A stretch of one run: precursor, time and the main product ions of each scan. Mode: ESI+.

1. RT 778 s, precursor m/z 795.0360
240.866 3
290.106 3
343.011 3
462.367 3
515.869 3
660.468 4
674.473 7
683.495 3
719.330 3
727.414 3
750.429 4
751.625 3
755.364 4
759.416 3
765.510 3
771.995 3
780.248 3
782.518 3
786.008 3
795.037 100

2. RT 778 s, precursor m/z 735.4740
140.059 2
159.098 2
240.196 2
382.937 5
411.188 6
425.214 2
443.206 2
447.285 2
458.968 3
466.150 2
496.829 2
538.259 2
577.314 2
605.887 4
614.938 2
626.729 3
648.863 2
654.943 2
658.658 3
699.971 4
728.870 2
735.484 100

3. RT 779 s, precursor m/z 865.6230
544.720 1
633.311 1
676.564 1
683.478 1
828.907 1
865.622 100

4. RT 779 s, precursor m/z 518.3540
114.094 12
191.181 7
199.182 8
263.159 5
265.177 6
291.270 5
295.173 7
297.095 7
301.173 7
302.947 8
361.181 13
361.197 55
362.257 11
397.039 7
417.255 100
418.261 55
419.222 7
431.355 6
451.268 8
473.320 35
473.339 10
474.317 19
477.323 6
477.337 7
488.333 7

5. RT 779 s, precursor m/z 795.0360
131.068 4
134.099 2
151.115 4
197.052 4
353.231 5
356.185 3
373.142 4
401.167 2
447.291 2
467.141 2
542.803 2
591.513 2
607.932 2
736.360 2
744.499 3
750.477 4
757.472 2
765.513 2
795.036 100

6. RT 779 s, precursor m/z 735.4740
152.115 51
209.094 23
218.107 22
233.047 37
404.873 39
475.047 22
508.583 100
541.491 33
553.390 22
588.311 35
592.282 24
650.993 40
654.974 22
694.958 28
699.484 32
704.224 60
706.980 23
722.647 26

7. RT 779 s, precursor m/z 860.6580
89.057 8
133.081 10
133.092 5
165.166 10
177.115 13
219.129 7
265.173 11
353.217 7
385.357 4
429.403 6
441.259 4
489.322 4
499.090 8
542.691 6
588.955 6
592.348 4
619.432 6
627.480 6
773.651 5
778.953 11
787.511 4
787.548 10
787.581 10
815.579 6
816.576 5
843.650 20
844.631 6
860.670 100

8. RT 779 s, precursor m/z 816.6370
89.064 7
111.119 4
133.085 11
134.081 4
147.013 5
161.116 4
178.112 4
221.145 4
247.162 5
265.155 4
265.174 5
266.167 8
309.186 4
341.330 4
353.213 6
385.235 6
397.245 5
474.413 7
689.480 4
714.863 4
743.535 7
744.016 4
755.596 16
770.303 7
799.590 13
799.614 20
800.644 8
816.638 100

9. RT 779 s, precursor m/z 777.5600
113.113 1
159.102 2
186.124 1
224.160 1
306.285 1
372.100 1
389.198 1
433.741 3
438.926 1
495.269 2
517.940 1
532.826 1
602.947 1
625.090 1
635.403 2
647.025 1
652.888 1
662.461 1
665.165 1
670.491 1
682.387 1
694.112 1
718.617 1
719.878 1
744.438 1
744.479 1
744.962 2
777.568 100

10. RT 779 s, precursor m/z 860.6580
89.056 23
133.084 25
177.110 49
205.139 22
219.120 23
233.182 33
309.177 24
386.370 21
389.200 31
487.290 24
562.362 22
581.210 34
599.576 26
715.505 29
744.477 38
755.613 100
756.528 21
787.548 45
787.582 21
827.461 23
844.642 51
846.299 26

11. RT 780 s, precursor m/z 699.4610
59.053 3
117.099 7
194.988 2
233.149 1
272.247 1
367.382 5
439.134 1
545.409 5
582.608 1
627.026 1
646.456 1
655.484 1
658.333 2
658.991 1
659.446 2
660.263 1
667.812 2
670.437 2
670.960 2
682.485 1
699.469 100

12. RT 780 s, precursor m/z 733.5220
131.080 62
175.135 32
189.114 38
248.154 31
263.128 31
264.179 32
273.188 80
287.162 31
295.218 32
309.196 48
345.191 37
361.173 60
424.228 31
442.327 29
445.297 100
445.738 91
491.228 37
545.345 46
545.460 35
556.279 37
614.227 32
633.405 77
647.162 42
649.409 32
678.429 42
679.449 31
686.384 29
698.661 31

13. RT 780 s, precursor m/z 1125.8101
213.091 62
267.030 51
512.294 72
571.183 49
670.970 49
682.727 67
777.121 46
781.952 56
849.234 100
1089.960 62
1107.111 54

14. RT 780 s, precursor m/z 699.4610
117.090 45
133.084 63
163.143 53
186.116 70
312.987 100
327.254 77
382.265 63
399.244 63
399.319 82
408.816 60
426.321 58
481.371 45
522.967 58
525.860 72
538.272 45
564.373 70
577.338 72
618.945 45
654.529 65
664.440 58
677.357 55
683.546 47

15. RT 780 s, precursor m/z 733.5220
131.074 32
132.072 31
135.117 34
186.119 81
189.101 39
191.132 34
193.113 32
195.001 32
209.018 63
287.235 47
291.222 34
300.690 35
303.862 29
332.195 29
421.260 35
437.039 32
505.313 34
506.351 100
507.351 35
523.020 39
547.139 31
567.714 45
620.605 39
674.395 40
691.846 31
691.959 40
723.491 45
725.493 31

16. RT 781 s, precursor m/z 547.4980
210.185 100
210.196 21
211.191 14
227.210 35
228.212 3
362.403 4
511.505 3
530.492 8
530.517 7
531.492 3

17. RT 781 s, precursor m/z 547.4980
121.067 2
210.184 100
210.194 27
211.184 9
211.195 6
227.205 6
227.215 22
228.218 2
321.306 2
530.503 6

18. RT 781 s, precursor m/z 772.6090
89.060 12
117.094 25
123.120 7
133.081 7
133.131 8
161.117 7
177.108 9
273.129 7
294.165 7
353.206 6
388.272 7
429.387 7
503.307 7
640.216 8
642.481 7
664.472 8
691.953 16
705.479 8
711.574 20
712.547 6
728.156 6
738.582 8
740.948 11
753.456 7
755.584 10
755.611 28
756.623 9
772.618 100

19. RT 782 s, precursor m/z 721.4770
176.144 1
375.194 1
420.327 1
463.141 1
487.095 1
537.981 1
658.588 1
665.071 1
686.531 1
714.351 1
721.486 100

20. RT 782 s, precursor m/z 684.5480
71.082 23
89.064 72
117.096 38
123.084 29
133.080 52
133.089 85
151.120 39
177.114 59
205.140 20
265.164 36
265.177 58
291.216 22
298.146 35
310.187 25
341.345 83
341.991 21
354.836 25
385.392 42
397.237 23
399.315 53
415.248 39
443.170 28
536.697 45
663.431 22
667.526 40
667.573 47
668.530 100
684.548 49

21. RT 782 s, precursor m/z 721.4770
166.089 1
497.418 1
516.090 1
614.287 1
624.331 1
625.525 1
629.340 1
658.164 1
671.976 1
693.461 1
694.434 1
714.871 1
721.487 100

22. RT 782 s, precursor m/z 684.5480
85.101 17
89.060 18
117.088 11
133.085 100
169.209 12
176.133 9
177.100 24
177.116 21
177.126 12
221.135 33
221.146 30
253.295 26
341.339 55
373.230 10
388.312 9
397.243 10
415.250 9
491.417 10
511.060 11
536.458 13
586.469 11
611.421 12
621.372 11
647.976 13
657.383 10
663.227 11
667.528 41
667.560 18

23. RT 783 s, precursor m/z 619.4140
138.126 10
156.135 9
233.176 23
254.141 10
359.180 11
415.153 12
445.166 12
447.323 9
466.197 9
528.123 14
533.379 30
559.295 10
561.289 25
579.436 17
597.258 12
601.450 11
615.354 14
619.410 100

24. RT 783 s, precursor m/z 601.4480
123.113 38
134.093 52
155.046 37
175.041 40
175.123 37
239.133 37
301.229 63
437.272 62
463.166 48
486.386 100
555.361 63
560.278 38
582.044 48

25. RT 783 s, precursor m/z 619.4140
189.087 28
229.098 34
231.160 42
251.117 31
293.281 31
330.865 30
432.726 41
439.256 42
443.307 34
446.474 100
461.795 69
488.164 28
541.581 28
562.485 34
569.471 39
583.396 31
585.008 28
603.404 31
604.275 28

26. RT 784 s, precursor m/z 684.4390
99.035 33
115.077 39
133.087 56
137.080 21
175.132 29
189.171 27
221.135 32
234.175 21
244.149 29
255.076 23
281.115 19
283.184 26
341.336 30
342.352 26
359.791 21
385.361 100
415.251 42
450.340 21
457.358 21
581.415 32
616.869 23
641.930 29
667.520 34
668.549 38
671.522 19
673.498 21

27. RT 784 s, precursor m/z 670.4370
101.059 85
101.098 52
133.086 37
157.121 35
159.099 43
163.095 37
211.104 91
216.165 33
283.270 76
284.272 56
289.161 37
297.115 44
335.942 37
349.041 44
357.128 93
389.293 37
419.182 65
471.329 67
472.334 43
473.253 33
555.342 33
592.461 33
610.592 56
625.396 33
625.531 100
629.332 33
633.495 67
644.124 80

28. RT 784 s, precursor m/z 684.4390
90.065 33
117.096 24
125.137 48
133.087 100
175.129 52
177.118 61
221.129 27
233.164 29
233.179 49
273.112 31
273.149 33
291.225 40
316.203 32
353.218 25
361.191 37
361.298 95
379.973 32
415.252 32
473.193 25
519.035 27
525.308 27
555.368 31
607.464 27
636.723 37
639.438 31
645.204 37
657.389 40
667.533 51

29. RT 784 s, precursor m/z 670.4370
83.090 56
101.058 50
133.090 69
215.179 92
227.128 61
241.200 69
283.257 53
299.075 83
309.163 50
311.296 50
347.190 69
357.073 53
393.201 61
408.052 53
426.183 58
445.314 92
470.266 75
508.963 92
518.471 72
526.104 100
529.147 67
529.755 86
587.989 64
652.107 56
653.498 61

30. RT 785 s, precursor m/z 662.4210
358.002 62
359.322 76
429.314 100
457.363 59
502.344 68
551.309 53
607.376 56
607.397 82
621.360 59
621.395 88
622.373 59
647.018 73

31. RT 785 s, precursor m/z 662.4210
89.048 20
112.115 23
165.099 52
175.132 22
256.247 38
362.196 22
370.191 20
388.259 41
396.485 24
425.162 100
429.193 50
453.374 26
503.384 25
512.714 27
516.274 22
551.328 20
552.694 20
576.295 22
578.409 32
598.923 33
603.468 26
607.388 20

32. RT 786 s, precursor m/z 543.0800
141.125 73
180.142 64
218.163 85
231.064 61
242.847 55
244.919 79
245.101 55
268.161 73
275.167 79
362.939 61
400.306 82
413.217 61
497.251 79
501.433 61
502.362 58
503.340 94
503.401 100

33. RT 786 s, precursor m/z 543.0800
100.086 27
127.072 31
133.086 36
161.135 42
206.881 37
218.187 30
301.201 100
313.279 28
324.129 36
358.837 64
373.068 27
420.427 31
434.225 36
484.263 79
515.290 37
526.276 37

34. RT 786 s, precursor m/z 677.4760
108.083 4
118.090 4
135.084 5
137.107 11
157.089 7
247.168 4
252.153 4
264.199 4
309.229 6
338.181 5
393.222 4
429.233 5
450.181 9
465.341 5
490.432 8
531.439 7
541.383 6
584.940 6
585.880 10
589.414 4
636.975 4
641.495 15
677.474 100

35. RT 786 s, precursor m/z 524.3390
133.091 100
261.101 53
292.191 74
293.189 53
296.133 85
324.194 53
343.094 65
433.452 65
439.027 62
441.967 71
442.271 62
479.320 53
480.431 76
483.347 71
484.303 56

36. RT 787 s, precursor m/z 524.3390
59.050 19
91.057 17
210.153 21
278.222 17
283.176 44
291.181 41
297.108 29
326.985 17
409.276 24
425.296 100
431.398 25
474.290 19
478.323 17
506.453 24
507.289 30
516.985 18

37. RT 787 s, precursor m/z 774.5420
140.063 4
339.205 7
374.312 4
446.018 4
448.192 5
491.131 5
553.305 6
558.974 4
691.488 5
692.970 4
757.557 4
762.451 5
774.548 100

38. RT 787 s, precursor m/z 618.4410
176.111 62
177.109 74
182.117 76
191.068 59
207.068 53
291.225 68
317.197 100
361.164 68
396.289 59
405.357 65
450.253 53
461.391 65
483.041 59
491.810 79
491.976 76
511.077 59
545.266 68
555.050 97
555.355 53
559.282 62
562.850 53
578.284 53
600.332 79
613.624 62

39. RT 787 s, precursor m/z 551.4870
109.104 38
111.118 28
139.049 27
178.989 27
199.172 28
211.165 34
237.053 31
249.170 63
251.127 45
280.996 37
291.182 44
317.161 30
321.163 25
336.228 32
344.164 25
372.268 46
384.178 35
385.307 28
439.216 25
473.333 28
487.977 42
506.363 66
515.418 32
522.443 27
551.493 100

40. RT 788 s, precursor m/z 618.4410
199.174 40
229.080 40
278.181 100
334.206 40
347.205 36
376.252 36
430.279 54
435.951 64
449.155 50
450.262 78
491.209 36
515.435 44
560.324 42
572.338 38
578.366 36
593.891 42

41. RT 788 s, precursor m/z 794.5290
216.142 1
233.179 2
301.144 1
319.242 1
419.377 1
516.049 2
609.464 2
662.535 2
693.476 1
712.990 1
720.440 2
732.527 1
780.739 1
794.533 100

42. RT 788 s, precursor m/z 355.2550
95.052 50
117.023 29
121.062 33
130.962 26
138.029 25
210.115 46
211.055 29
216.990 25
225.110 25
233.061 29
257.172 29
263.993 35
274.163 39
295.137 25
299.145 36
309.215 100
313.157 25
337.209 35
355.252 31

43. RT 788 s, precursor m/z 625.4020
118.003 77
133.083 53
157.120 53
247.099 62
267.201 88
321.228 71
323.121 74
327.287 100
358.111 53
524.370 59
535.503 59
538.274 56
582.502 91
584.365 71
584.971 56
586.442 62
595.386 53
608.457 85

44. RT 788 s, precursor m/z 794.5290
163.110 3
427.215 1
508.655 1
531.341 1
538.445 1
564.676 1
569.318 1
583.372 1
658.974 2
694.910 1
794.536 100

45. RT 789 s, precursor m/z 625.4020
163.153 89
169.019 52
191.175 55
220.175 70
262.142 41
266.178 50
335.234 48
342.182 52
350.965 55
381.280 57
395.135 55
408.927 100
517.694 59
551.452 45
559.284 41
579.416 41
581.357 59
584.384 41
608.375 43

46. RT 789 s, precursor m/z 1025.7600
328.976 55
344.991 58
544.936 70
560.080 67
632.389 79
664.904 58
689.906 100
927.914 91
946.237 73

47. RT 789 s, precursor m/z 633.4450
149.129 56
157.115 44
157.125 90
166.121 49
215.166 44
221.080 49
553.504 46
574.872 54
579.149 88
591.893 100
606.333 80
615.171 78
616.480 61

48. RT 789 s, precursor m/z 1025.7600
399.241 13
695.021 9
793.227 9
819.525 16
925.466 16
965.685 11
1025.763 100

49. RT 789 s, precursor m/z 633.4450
106.974 23
110.105 100
136.075 28
157.130 61
225.882 57
226.943 22
258.040 22
259.096 23
301.135 30
319.245 22
331.172 22
377.236 31
377.261 65
434.327 44
460.953 26
481.426 23
489.368 25
532.358 30
547.340 58
552.947 30
575.274 58
584.374 22
587.485 30
601.299 41
607.368 27

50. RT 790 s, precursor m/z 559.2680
163.151 43
191.108 100
214.090 41
217.968 35
231.064 71
264.169 43
417.345 37
439.341 90
439.356 63
441.220 75
477.197 37
491.357 35
497.347 57
510.195 49
515.345 43
519.370 69

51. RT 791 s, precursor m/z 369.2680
107.045 25
110.061 25
121.068 37
123.041 23
123.049 100
137.060 31
164.089 30
164.113 28
175.149 31
193.083 29
195.107 34
198.973 37
205.102 58
207.107 24
214.093 25
220.118 34
220.135 24
228.167 24
235.133 26
237.113 42
237.135 23
249.147 29
281.127 25
285.195 30
288.227 23
304.735 24
305.096 25
309.168 24

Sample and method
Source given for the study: cover crops
Preparation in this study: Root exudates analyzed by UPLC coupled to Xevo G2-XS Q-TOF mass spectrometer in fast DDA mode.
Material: root exudate
Study: CoverCrop RootExudates LCMS/MS DDA
Tags: cover crops
